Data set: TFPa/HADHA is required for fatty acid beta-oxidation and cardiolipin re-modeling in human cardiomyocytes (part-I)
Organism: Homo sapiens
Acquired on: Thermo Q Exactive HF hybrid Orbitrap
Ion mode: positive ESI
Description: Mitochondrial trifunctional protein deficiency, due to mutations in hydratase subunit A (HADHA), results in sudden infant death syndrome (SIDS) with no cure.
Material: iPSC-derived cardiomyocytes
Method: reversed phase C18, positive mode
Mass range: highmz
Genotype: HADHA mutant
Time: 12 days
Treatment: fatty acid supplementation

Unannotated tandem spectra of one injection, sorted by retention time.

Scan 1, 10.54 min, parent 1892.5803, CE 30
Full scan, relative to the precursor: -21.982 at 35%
79.280:4 88.227:4 106.417:5 304.221:20 343.469:4 402.184:5 465.921:4 675.535:6 710.240:5 931.763:8 932.765:6 957.789:100 982.775:7 983.791:7 1198.019:5

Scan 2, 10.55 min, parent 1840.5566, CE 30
71.085:2 81.070:5 83.086:2 93.070:2 95.086:6 103.526:2 103.638:3 599.497:5 627.534:2 649.514:7 650.521:2 653.545:2 675.534:7 676.531:5 905.754:18 906.759:19 931.554:2 931.771:100 932.559:2 932.775:91 957.786:23 958.790:27

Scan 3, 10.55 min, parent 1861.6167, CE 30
78.480:16 81.070:65 83.085:22 95.085:37 109.023:15 111.350:16 163.524:18 304.204:82 339.289:21 355.075:18 367.496:17 577.516:21 603.538:54 653.547:100 654.552:37 1478.964:19

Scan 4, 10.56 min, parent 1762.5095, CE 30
98.092:8 145.585:9 304.207:49 630.836:9 879.737:78 880.741:73 905.756:89 906.761:100 931.767:18

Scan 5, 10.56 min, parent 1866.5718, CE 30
79.054:2 81.070:4 83.086:3 93.070:2 95.085:8 103.526:2 103.638:2 106.417:2 106.528:3 121.101:3 304.223:8 599.499:3 625.509:3 649.515:4 653.551:6 675.532:11 676.534:4 931.771:74 932.775:73 957.787:96 958.791:100 984.806:3

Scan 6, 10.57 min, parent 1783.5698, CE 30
74.736:18 81.070:23 83.203:19 95.086:20 168.491:20 177.021:26 203.483:20 304.223:61 313.274:21 338.703:22 551.501:28 577.519:100 601.512:22 627.535:35 628.539:27

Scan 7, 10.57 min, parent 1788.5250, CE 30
81.070:4 83.085:3 95.086:11 100.747:3 220.591:3 304.202:16 577.519:4 578.523:3 599.498:3 623.493:4 628.537:3 649.520:5 650.512:4 879.738:25 880.740:21 905.757:100 906.572:4 906.760:97 931.775:56 932.777:51 938.102:3 1252.436:3

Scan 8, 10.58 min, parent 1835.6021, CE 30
79.054:18 81.070:56 83.085:16 95.086:62 97.101:17 107.086:18 109.101:24 217.194:18 265.252:18 304.211:97 315.268:27 323.938:15 339.289:20 577.519:83 578.525:30 603.534:66 604.536:27 627.532:93 628.535:22 653.550:100 654.555:51 713.287:22

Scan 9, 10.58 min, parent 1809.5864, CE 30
79.054:14 81.070:22 83.086:20 95.086:57 121.101:14 135.117:16 271.242:19 289.251:16 304.222:62 313.275:14 339.290:23 359.881:14 577.519:100 578.521:55 603.532:16 604.530:18 627.530:55 628.534:52 653.552:25 654.548:19 728.121:16 1568.418:16

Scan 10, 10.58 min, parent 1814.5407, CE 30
81.070:5 95.085:6 103.526:3 103.637:4 109.101:2 304.193:3 304.233:3 599.497:5 623.502:2 649.512:9 650.523:5 675.530:2 713.363:2 879.748:8 880.732:6 905.757:67 906.760:75 931.772:95 932.561:3 932.775:100 957.788:18 958.788:19

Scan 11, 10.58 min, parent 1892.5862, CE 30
72.796:3 81.331:3 96.296:3 106.417:3 121.100:3 209.364:3 260.912:3 279.635:3 287.983:3 304.196:6 304.231:5 326.263:3 378.694:3 603.524:3 675.526:5 710.225:4 931.773:6 932.776:5 957.787:97 958.792:100 983.802:4 984.804:13

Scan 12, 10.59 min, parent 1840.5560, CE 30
81.070:4 83.086:2 95.085:7 103.526:4 103.638:3 304.219:6 577.514:2 599.502:5 603.537:2 625.514:4 627.530:2 649.519:8 650.518:6 653.549:2 675.533:7 676.533:4 905.755:28 906.758:25 931.771:97 932.775:100 957.787:48 958.790:51

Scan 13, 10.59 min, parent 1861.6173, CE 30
73.223:18 81.070:30 95.085:24 97.961:18 98.113:19 121.101:22 225.946:19 235.316:18 280.066:18 304.194:65 315.268:22 603.539:39 653.550:100 654.553:36 710.318:27

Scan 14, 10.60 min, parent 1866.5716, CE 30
81.070:3 83.085:2 95.085:3 106.417:3 106.528:2 107.086:2 121.101:3 304.225:10 625.518:4 649.514:9 653.544:2 675.532:13 676.538:4 713.201:3 905.754:7 931.773:70 932.775:75 957.788:100 958.791:94 983.793:10 984.795:10 1403.169:2

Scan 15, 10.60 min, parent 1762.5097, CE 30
73.830:6 81.070:7 95.085:5 209.218:6 295.051:7 304.210:32 477.620:7 624.511:7 853.733:7 879.739:69 880.743:67 905.756:100 906.759:87 931.752:7 932.751:10

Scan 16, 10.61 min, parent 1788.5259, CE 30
77.185:3 87.276:2 95.086:4 100.636:3 100.748:3 121.754:2 245.751:3 304.198:6 339.290:3 391.098:3 577.416:2 577.525:4 599.498:3 623.495:4 649.513:4 879.744:18 880.747:20 905.553:3 905.755:100 906.759:93 931.779:22 932.770:34

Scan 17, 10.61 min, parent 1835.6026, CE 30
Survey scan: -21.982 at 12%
88.719:20 95.085:36 95.923:20 148.099:23 184.979:21 204.484:24 222.322:24 304.227:100 377.828:26 577.518:30 603.535:99 604.535:31 627.533:40 710.189:27 1013.303:27

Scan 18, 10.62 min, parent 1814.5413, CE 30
81.070:3 83.085:2 95.085:3 103.638:3 103.644:2 304.210:14 577.520:3 599.499:3 623.498:2 625.511:2 649.512:8 650.512:3 713.361:4 879.734:3 880.727:3 905.757:79 906.761:71 931.771:100 932.563:3 932.775:97 957.778:11 958.789:15

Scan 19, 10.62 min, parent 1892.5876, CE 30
78.285:3 85.137:3 93.070:5 95.085:4 107.087:4 133.789:4 146.321:3 151.870:4 205.255:4 223.891:4 242.011:4 304.214:16 384.700:4 649.510:5 675.535:7 931.761:28 932.775:28 957.787:100 958.790:94 983.799:48 984.806:54

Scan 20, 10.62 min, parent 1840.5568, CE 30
81.070:8 93.070:4 95.085:3 103.526:3 103.637:3 135.117:3 166.356:2 304.211:12 603.531:3 625.514:4 626.515:3 647.496:2 649.513:5 653.547:3 905.758:29 906.757:31 931.772:100 932.775:88 957.788:64 958.792:64 1433.151:2 1826.536:2

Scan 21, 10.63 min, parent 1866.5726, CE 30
81.070:4 93.070:4 95.086:3 106.417:3 106.528:3 109.102:4 121.101:3 304.225:9 649.510:7 651.540:3 675.530:8 676.535:3 701.550:4 905.753:12 906.759:13 931.772:69 932.776:70 957.788:100 958.792:95 983.796:26 984.806:26 1187.602:3

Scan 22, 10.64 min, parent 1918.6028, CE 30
83.881:14 84.252:11 85.104:14 125.416:11 215.197:11 269.194:11 288.529:13 293.726:10 304.213:65 356.321:16 409.300:12 710.183:17 718.415:14 957.794:86 958.786:65 983.795:100 984.804:88 1010.820:14 1569.061:15

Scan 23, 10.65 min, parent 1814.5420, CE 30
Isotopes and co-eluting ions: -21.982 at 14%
74.616:2 89.096:2 94.159:2 95.085:3 113.070:3 113.645:3 126.172:2 133.158:2 151.543:2 282.676:2 304.191:5 304.231:5 330.162:3 649.514:5 675.539:3 772.889:3 905.754:84 906.759:82 931.771:97 932.775:100 1569.328:3

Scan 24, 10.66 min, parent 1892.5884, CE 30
115.602:5 138.851:4 304.211:34 713.385:6 931.775:53 932.777:49 957.789:84 958.789:72 983.589:5 983.803:96 984.804:100 1009.812:6

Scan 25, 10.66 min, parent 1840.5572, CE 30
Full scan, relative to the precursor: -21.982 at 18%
81.070:3 83.085:2 103.638:3 304.220:13 478.000:2 605.550:3 627.535:3 647.501:6 648.510:3 649.523:6 650.521:2 675.531:3 713.166:2 805.025:3 905.753:17 906.756:16 931.558:2 931.771:84 932.775:100 957.787:26 958.789:30 1239.783:2

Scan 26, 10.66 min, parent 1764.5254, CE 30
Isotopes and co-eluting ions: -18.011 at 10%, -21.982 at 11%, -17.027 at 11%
78.349:4 114.863:4 130.426:5 150.018:5 304.209:30 316.882:5 548.417:4 649.516:6 713.258:6 855.739:21 856.738:10 881.752:7 905.751:21 906.764:8 931.774:85 932.778:100 957.781:30 958.789:38

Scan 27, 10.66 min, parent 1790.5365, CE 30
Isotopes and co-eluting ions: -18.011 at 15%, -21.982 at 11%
81.070:7 83.085:6 95.085:5 96.859:5 147.003:5 152.879:5 182.022:5 304.198:22 399.061:5 599.511:7 855.734:18 881.751:27 905.749:25 906.756:36 907.765:19 931.771:100 957.789:85 983.796:34 1060.109:6 1162.161:5 1165.177:5 1419.552:6

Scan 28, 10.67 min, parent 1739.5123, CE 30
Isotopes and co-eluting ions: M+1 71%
140.173:5 164.714:6 304.220:26 390.537:5 390.595:6 790.400:6 830.730:6 855.735:9 856.743:7 905.763:58 906.759:72 931.771:81 932.778:100 1084.922:7

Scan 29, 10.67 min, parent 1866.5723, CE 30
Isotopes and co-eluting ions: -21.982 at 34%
79.098:3 81.070:4 95.085:4 132.314:3 150.370:3 248.526:3 304.203:25 675.534:5 905.748:19 906.757:7 913.637:4 931.772:73 932.775:78 957.787:99 958.791:100 983.793:20 984.808:28

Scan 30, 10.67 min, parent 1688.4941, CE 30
71.086:5 76.988:3 83.085:5 85.249:4 95.085:6 130.310:4 153.311:4 243.819:4 304.211:28 551.503:6 552.507:4 573.486:6 577.520:5 599.495:6 713.073:5 829.726:13 830.724:16 855.738:97 856.742:100 881.750:42 882.763:43

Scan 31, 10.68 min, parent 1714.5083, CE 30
81.070:5 89.888:4 95.086:8 104.343:4 113.138:3 128.294:3 134.438:4 304.195:8 304.234:7 386.196:4 397.039:4 528.495:3 577.516:9 599.498:17 600.507:4 625.518:5 855.737:55 856.744:62 881.758:93 882.759:100 907.758:15

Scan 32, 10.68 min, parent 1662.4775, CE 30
95.085:6 106.412:4 170.345:5 230.689:5 304.210:31 368.138:7 574.486:6 599.499:8 614.219:5 829.726:57 830.728:50 855.738:99 856.745:100 1180.622:4

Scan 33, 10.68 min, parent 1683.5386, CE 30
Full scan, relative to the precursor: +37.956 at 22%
71.086:8 81.070:6 83.086:15 85.101:8 95.085:20 97.101:7 109.101:7 239.236:7 282.424:5 304.211:31 548.606:4 551.502:64 552.509:33 577.519:100 578.523:59 603.531:8 604.534:6 713.180:8 850.500:6 1062.491:5 1066.292:4 1444.180:5

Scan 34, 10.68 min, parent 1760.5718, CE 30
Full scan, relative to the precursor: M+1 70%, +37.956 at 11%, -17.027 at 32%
81.070:25 83.085:15 88.685:16 89.321:14 91.054:30 95.086:51 97.101:23 109.102:17 123.646:16 203.179:29 284.399:14 304.218:65 551.499:27 577.518:100 578.526:27 603.529:26 605.550:80 606.549:57 627.531:20 1084.574:15 1325.012:17 1559.584:15

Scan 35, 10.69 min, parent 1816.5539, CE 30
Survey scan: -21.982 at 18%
81.070:5 93.070:5 95.086:5 304.191:16 304.233:12 625.516:8 675.528:5 676.541:5 713.134:7 855.734:9 856.752:5 881.751:23 882.748:17 907.765:24 908.771:20 931.771:40 932.780:49 933.768:7 957.789:84 958.791:90 983.800:94 984.809:100

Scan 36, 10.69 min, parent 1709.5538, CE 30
71.086:12 81.070:15 83.086:16 85.101:7 95.085:24 97.101:9 109.101:10 111.117:2 121.102:4 123.116:2 135.117:7 149.132:3 239.237:7 265.251:4 304.220:11 551.503:26 552.504:13 577.519:100 578.522:56 603.534:29 604.541:15 713.110:2

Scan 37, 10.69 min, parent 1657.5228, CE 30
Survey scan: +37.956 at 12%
71.086:15 81.070:16 83.085:13 85.101:13 85.596:10 95.086:13 109.101:13 110.188:12 121.177:11 173.705:11 184.080:15 304.218:65 374.412:11 411.784:11 434.391:12 551.505:100 552.507:53 577.518:52 578.518:21 610.398:11 713.275:15 743.036:12

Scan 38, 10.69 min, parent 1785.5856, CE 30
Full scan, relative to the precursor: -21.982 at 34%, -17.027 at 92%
70.441:20 74.343:16 79.054:23 81.070:72 83.085:18 91.054:33 95.085:36 97.101:21 119.086:18 123.060:18 128.884:20 131.084:19 147.629:22 188.798:17 193.563:16 287.236:25 304.206:100 577.518:91 578.523:21 603.531:32 605.547:80 606.557:30

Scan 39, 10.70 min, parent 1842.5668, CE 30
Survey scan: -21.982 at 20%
91.545:4 147.088:5 178.572:4 182.369:4 214.856:4 218.474:4 304.211:31 327.839:4 588.557:4 713.195:5 881.746:24 931.771:7 932.771:20 957.786:17 983.804:100 1009.824:37 1571.665:5 1615.327:5

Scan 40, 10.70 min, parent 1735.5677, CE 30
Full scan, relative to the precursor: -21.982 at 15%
71.086:8 79.054:2 81.070:14 83.085:16 85.101:3 93.070:2 95.086:16 97.101:10 107.086:2 109.101:11 111.117:6 121.101:3 135.117:6 265.253:8 304.201:7 551.502:7 552.503:3 577.519:100 578.522:49 603.432:3 603.535:66 604.537:31

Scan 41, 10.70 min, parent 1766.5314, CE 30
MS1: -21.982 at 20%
81.070:3 95.086:2 97.101:2 97.969:2 100.859:4 304.216:6 577.520:3 599.503:4 603.533:8 625.513:10 855.735:4 856.744:6 857.743:2 881.756:70 882.758:2 883.757:2 905.753:5 906.759:8 907.772:100 931.774:13 932.773:30 933.778:19

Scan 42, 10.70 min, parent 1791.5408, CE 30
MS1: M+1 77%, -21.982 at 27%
79.054:3 81.070:4 83.086:3 95.086:8 304.198:10 627.532:4 647.502:6 649.515:4 650.524:3 713.230:4 855.739:6 881.756:36 882.760:27 905.752:9 906.751:6 907.777:3 931.772:98 932.776:100 957.787:29 958.790:34 983.803:3 984.794:4

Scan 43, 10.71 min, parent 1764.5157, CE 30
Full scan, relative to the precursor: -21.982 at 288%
81.070:4 83.086:3 95.086:12 97.102:3 103.527:3 122.692:2 232.924:2 265.254:4 304.204:11 341.306:3 577.523:11 578.525:5 603.533:15 604.539:17 605.543:12 649.514:3 701.997:3 855.739:18 881.751:9 905.754:34 931.771:100 957.793:8

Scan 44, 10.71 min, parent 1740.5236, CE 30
81.070:4 83.085:3 95.085:6 97.101:3 97.969:4 98.080:4 109.101:3 304.206:3 577.518:9 578.523:6 599.500:13 600.502:6 603.535:6 604.542:2 625.517:10 626.521:5 855.740:14 856.744:12 881.756:100 882.760:99 907.773:25 908.774:27

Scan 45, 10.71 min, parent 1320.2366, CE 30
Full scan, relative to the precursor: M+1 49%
81.070:11 213.808:9 304.213:43 369.351:100 370.354:34 632.603:8 710.176:11

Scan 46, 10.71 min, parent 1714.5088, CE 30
71.086:4 81.070:6 83.086:3 95.085:9 97.101:3 97.969:3 98.080:3 109.101:5 551.507:3 573.486:3 577.518:12 578.524:5 599.500:13 600.503:6 603.536:3 625.515:5 855.741:68 856.744:63 881.756:95 882.759:100 907.771:6 908.776:6

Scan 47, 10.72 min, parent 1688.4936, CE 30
71.085:4 81.070:5 83.085:2 95.078:3 95.085:6 95.190:3 109.101:2 304.209:6 551.501:5 573.483:7 574.487:2 577.513:9 578.519:6 599.500:12 600.501:5 829.723:15 830.731:13 855.740:100 856.744:97 881.758:37 882.558:2 882.758:39

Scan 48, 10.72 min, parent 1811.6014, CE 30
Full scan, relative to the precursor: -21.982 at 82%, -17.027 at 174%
95.085:16 304.211:100 413.503:16 603.530:25 713.358:20 989.370:19

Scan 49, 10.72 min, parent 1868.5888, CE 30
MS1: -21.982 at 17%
81.777:10 85.595:11 221.048:10 304.202:46 457.479:12 710.242:14 882.763:14 908.789:16 934.057:13 983.797:41 984.803:49 1009.825:81 1010.824:100

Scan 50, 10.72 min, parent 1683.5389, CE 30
71.086:14 81.070:14 83.086:15 85.101:13 95.085:23 97.101:9 109.101:12 111.117:4 121.101:3 123.117:4 149.132:2 239.237:9 265.253:3 304.193:8 304.236:4 551.503:68 552.505:26 577.519:100 578.523:55 603.537:14 604.533:4 713.208:4

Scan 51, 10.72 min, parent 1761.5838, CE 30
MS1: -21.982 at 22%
71.086:4 79.054:4 81.070:17 83.086:15 85.101:5 93.070:6 95.086:23 97.101:11 107.086:4 109.101:12 111.117:5 121.101:11 123.117:5 135.117:11 149.133:3 247.242:4 265.252:13 304.194:4 577.519:46 578.522:27 603.534:100 604.538:52

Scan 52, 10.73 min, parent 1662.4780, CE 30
91.570:5 93.706:5 132.787:5 238.030:6 304.201:14 304.237:11 600.506:6 710.236:7 829.727:54 830.727:40 855.738:100 856.743:95 1568.801:8 1602.229:7

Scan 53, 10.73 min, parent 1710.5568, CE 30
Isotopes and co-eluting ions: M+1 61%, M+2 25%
71.086:7 81.070:12 83.086:10 85.101:6 93.070:3 95.086:15 97.101:7 107.085:2 109.101:8 111.117:4 121.101:5 123.117:4 135.117:4 239.237:6 265.253:6 304.197:3 551.503:27 552.506:14 577.519:100 578.522:48 603.534:29 604.538:15

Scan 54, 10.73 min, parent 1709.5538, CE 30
71.086:5 81.070:10 83.086:8 85.101:5 93.070:2 95.086:13 97.101:6 107.085:1 109.101:7 111.117:3 121.101:5 123.117:4 135.117:4 137.132:2 149.133:1 239.237:4 247.242:2 265.252:5 304.210:2 551.503:28 577.519:100 603.534:31

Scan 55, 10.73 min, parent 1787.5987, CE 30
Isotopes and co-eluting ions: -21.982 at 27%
81.070:13 83.086:8 93.070:3 95.085:12 97.102:3 107.085:2 109.101:5 111.116:3 121.101:7 123.117:2 135.117:9 149.133:2 265.252:9 266.254:2 304.186:4 304.227:7 339.288:3 561.535:3 603.534:100 604.538:51 629.552:4 1042.269:2

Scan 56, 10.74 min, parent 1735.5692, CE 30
71.085:6 81.070:16 83.085:12 85.101:5 93.070:4 95.086:20 97.101:10 107.086:3 109.101:11 111.117:4 121.101:9 123.117:5 135.117:7 239.237:3 247.242:4 265.252:8 304.200:4 551.502:8 577.519:100 578.522:52 603.534:67 604.538:38

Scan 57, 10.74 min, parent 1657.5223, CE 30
71.086:16 95.086:14 133.107:15 197.202:16 223.944:17 304.194:49 516.103:15 551.504:100 552.505:52 577.519:32 698.553:14 754.005:13 776.673:15 1022.387:14 1259.426:16 1599.525:18

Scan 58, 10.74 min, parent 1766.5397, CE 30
81.070:5 83.086:5 95.085:7 97.101:4 100.859:3 100.970:3 109.101:3 121.101:4 265.252:3 304.210:4 577.517:8 578.518:4 599.499:9 600.502:4 603.535:13 604.539:6 625.517:20 626.520:9 881.756:74 882.759:71 907.772:88 908.775:100

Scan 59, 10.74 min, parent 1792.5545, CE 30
81.070:4 83.086:2 95.086:4 97.101:2 100.859:4 100.971:2 121.101:2 135.117:2 265.253:1 304.198:4 603.533:9 604.537:6 625.514:13 626.519:8 710.229:2 881.750:2 882.757:6 907.772:90 908.775:100 933.789:10 934.787:10 1568.756:1

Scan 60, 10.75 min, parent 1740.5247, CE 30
71.085:2 81.070:5 83.086:4 95.085:6 97.101:2 97.969:4 98.080:4 109.101:3 121.101:2 577.518:7 578.523:3 599.499:9 600.503:5 603.537:4 625.516:6 626.520:4 855.741:15 856.744:14 881.756:100 882.759:94 907.771:28 908.775:30

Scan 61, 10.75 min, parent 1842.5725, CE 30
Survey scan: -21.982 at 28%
98.294:8 158.666:7 304.216:45 632.864:8 713.316:10 881.752:14 882.752:9 907.783:10 908.771:12 957.781:42 958.783:39 983.801:83 984.807:100 1009.811:14 1010.813:45 1485.234:8 1738.868:8

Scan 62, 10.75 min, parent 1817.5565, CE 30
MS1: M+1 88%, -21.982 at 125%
70.009:9 72.422:11 127.033:11 152.065:10 170.407:10 234.747:11 255.915:10 304.218:50 417.680:11 881.751:16 882.750:16 931.771:13 957.790:100 958.788:96 983.794:44 984.796:55

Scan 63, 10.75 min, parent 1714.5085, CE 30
71.086:5 81.070:5 83.085:4 95.085:9 97.101:3 97.968:3 98.080:4 109.101:4 304.210:4 551.501:4 577.517:11 578.519:6 599.500:15 600.503:8 603.530:3 625.512:4 855.741:63 856.744:63 881.756:93 882.759:100 907.772:6 908.780:6
